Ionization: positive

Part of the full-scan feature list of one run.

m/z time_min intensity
611.113 3.51 3.1e2
612.124 3.52 9.9e1
347.113 3.54 1.1e2
457.083 3.54 8.4e1
743.140 3.56 1.0e2
597.103 3.58 1.2e2
436.147 3.59 2.2e2
597.097 3.59 8.5e1
582.110 3.60 3.9e3
1161.183 3.60 7.4e2
563.094 3.60 2.7e2
1741.261 3.60 2.6e2
580.098 3.60 2.5e2
613.091 3.60 1.7e2
1743.268 3.60 1.3e2
1214.095 3.60 1.1e2
579.086 3.61 1.7e2
608.059 3.62 1.1e2
438.161 3.64 2.2e2
444.180 3.67 8.9e1
773.138 3.70 2.5e2
401.132 3.70 1.4e2
743.145 3.71 1.7e2
437.172 3.73 8.5e1
408.153 3.76 1.6e2
595.121 3.77 2.6e2
265.146 3.78 1.6e2
1215.098 3.79 1.5e2
581.064 3.80 7.6e3
582.102 3.80 5.9e3
583.112 3.80 2.5e3
1741.259 3.80 9.4e2
1161.180 3.80 6.9e2
563.096 3.80 3.9e2
581.802 3.80 2.9e2
583.323 3.80 2.3e2
581.675 3.80 1.1e2
579.090 3.81 3.5e2
582.650 3.81 2.3e2
293.103 3.81 1.4e2
1214.095 3.81 1.2e2
597.103 3.81 9.5e1
580.097 3.81 3.1e2
406.140 3.83 2.6e2
727.142 3.84 1.1e2
603.082 3.85 9.5e1
581.078 3.86 6.9e3
582.110 3.86 3.8e3
613.094 3.86 2.0e2
634.014 3.86 8.4e1
245.176 3.86 2.6e2
1725.260 3.87 1.4e2
422.133 3.87 8.4e1
1145.189 3.88 2.8e2
566.114 3.89 3.0e3
547.107 3.89 3.0e2
612.117 3.92 5.4e3
449.077 3.92 5.1e2
1221.199 3.92 4.6e2
613.384 3.92 2.2e2
614.376 3.92 1.7e2
1833.284 3.92 1.2e2
209.149 3.92 8.4e1
610.105 3.93 3.3e2
609.097 3.93 2.0e2
1831.277 3.93 1.9e2
615.105 3.93 1.9e2
1274.105 3.93 1.4e2
643.100 3.94 1.9e2
665.029 3.94 1.6e2
664.020 3.94 1.6e2
515.102 3.95 1.0e2
757.158 3.97 1.3e2
727.147 3.97 3.0e2
640.222 3.97 8.9e1
291.160 3.98 1.0e2
337.037 4.00 1.4e2
595.118 4.01 3.8e2
209.150 4.02 8.3e1
652.756 4.03 1.6e2
587.090 4.04 9.6e1
1183.101 4.05 1.5e2
566.107 4.06 5.7e3
1693.278 4.06 7.2e2
547.103 4.06 6.3e2
1129.199 4.06 5.0e2
565.799 4.06 3.2e2
567.783 4.06 2.3e2
566.630 4.06 2.1e2
565.672 4.06 1.2e2
569.138 4.06 1.1e2
566.812 4.07 2.2e2
727.148 4.08 1.5e2
957.054 4.08 1.3e2
340.053 4.09 8.9e2
787.161 4.09 1.0e2
730.991 4.09 1.0e2
611.112 4.10 4.6e2
341.067 4.10 1.9e2
610.215 4.11 1.2e2
